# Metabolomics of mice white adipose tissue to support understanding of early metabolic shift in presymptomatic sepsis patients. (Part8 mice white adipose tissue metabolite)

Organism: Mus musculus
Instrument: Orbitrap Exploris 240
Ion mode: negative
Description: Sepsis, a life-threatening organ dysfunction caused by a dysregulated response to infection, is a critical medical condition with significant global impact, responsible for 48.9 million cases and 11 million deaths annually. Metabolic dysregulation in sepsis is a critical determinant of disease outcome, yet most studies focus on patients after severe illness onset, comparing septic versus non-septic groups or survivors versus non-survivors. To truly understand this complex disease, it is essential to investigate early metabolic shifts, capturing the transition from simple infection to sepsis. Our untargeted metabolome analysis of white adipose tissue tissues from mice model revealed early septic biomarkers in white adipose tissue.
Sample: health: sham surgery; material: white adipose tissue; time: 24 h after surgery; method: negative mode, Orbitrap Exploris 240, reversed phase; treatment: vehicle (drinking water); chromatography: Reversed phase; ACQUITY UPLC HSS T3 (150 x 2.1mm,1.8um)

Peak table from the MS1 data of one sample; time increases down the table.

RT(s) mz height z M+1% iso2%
344 199.805 7.3e4 - - -
344 185.875 7.2e4 - - -
344 232.859 3.4e4 - - -
344 244.884 2.7e4 - - -
344 173.876 3.7e4 - - -
346 207.976 5.3e4 - - -
346 169.907 2.9e4 - - -
348 308.988 1.1e5 - - -
348 344.965 9.1e4 - - -
348 317.020 7.6e4 - - -
348 88.040 6.6e4 - - -
348 98.907 4.3e4 - - -
349 495.791 2.8e4 - - -
349 511.793 1.0e5 - - -
349 210.885 5.3e4 - - -
349 408.789 4.3e4 - - -
349 195.913 2.9e4 - - -
349 599.717 2.7e4 - - -
351 455.758 3.1e4 - - -
351 466.793 3.6e4 - - -
351 512.794 3.1e4 - - -
352 122.894 6.5e4 - - -
352 654.720 2.9e4 - - -
352 179.842 2.8e4 - - -
352 294.841 2.7e4 - - -
353 237.931 2.8e4 - - -
356 299.825 2.8e4 - - -
356 119.908 1.1e5 - - -
356 171.879 4.3e4 - - -
356 115.921 3.9e4 - - -
356 142.914 3.4e4 - - -
356 121.905 3.1e4 - - -
357 231.871 1.1e5 - - -
357 309.856 4.1e4 - - -
358 199.899 9.6e4 - - -
358 126.874 4.1e4 - - -
358 275.918 3.7e4 - - -
358 93.909 3.3e4 - - -
358 210.879 3.2e4 - - -
358 257.857 2.6e4 - - -
359 123.878 9.7e4 - - -
359 285.853 5.9e4 - - -
359 203.844 4.0e4 - - -
360 265.851 8.5e4 - - -
360 130.936 3.0e4 - - -
361 361.999 6.1e4 - - -
361 102.934 5.1e4 - - -
361 340.836 3.4e4 - - -
361 267.848 4.9e4 - - -
361 472.761 2.6e4 - - -
363 259.816 3.3e4 - - -
364 129.056 5.6e4 - - -
365 142.914 3.4e4 - - -
365 227.902 3.4e4 - - -
366 171.012 1.0e5 - - -
367 252.916 1.0e5 - - -
368 285.909 4.5e4 - - -
368 227.879 2.7e4 - - -
369 505.801 3.1e4 - - -
370 143.865 4.2e4 - - -
370 189.858 1.4e5 - - -
370 168.836 1.1e5 - - -
370 214.880 4.0e4 - - -
370 145.051 3.8e4 - - -
371 308.864 7.4e4 - - -
371 240.855 7.1e4 - - -
371 318.798 6.8e4 - - -
372 238.858 9.3e4 - - -
372 199.887 5.0e4 - - -
372 243.033 3.8e4 - - -
373 172.830 1.0e5 - - -
373 129.056 9.1e4 - - -
373 136.872 4.5e4 - - -
373 319.984 2.7e4 - - -
374 141.868 6.5e4 - - -
374 265.877 4.1e4 - - -
376 213.873 1.0e5 - - -
376 275.880 6.4e4 - - -
377 656.715 7.5e4 1 28 -
378 556.720 4.2e4 - - -
378 134.875 4.1e4 - - -
378 263.866 3.4e4 - - -
378 293.885 1.1e5 - - -
378 303.913 1.0e5 - - -
378 291.885 9.7e4 - - -
378 302.913 2.7e4 - - -
378 558.717 2.7e4 - - -
380 224.909 4.2e4 - - -
382 165.019 8.7e4 - - -
382 212.882 4.8e4 - - -
382 262.858 3.0e4 - - -
383 252.830 3.8e4 - - -
385 159.860 3.3e4 - - -
385 269.838 3.1e4 - - -
385 519.778 2.9e4 - - -
385 240.872 8.3e4 - - -
387 121.905 3.4e4 - - -
387 222.950 3.1e4 - - -
387 210.879 3.1e4 - - -
387 178.051 8.4e4 - - -
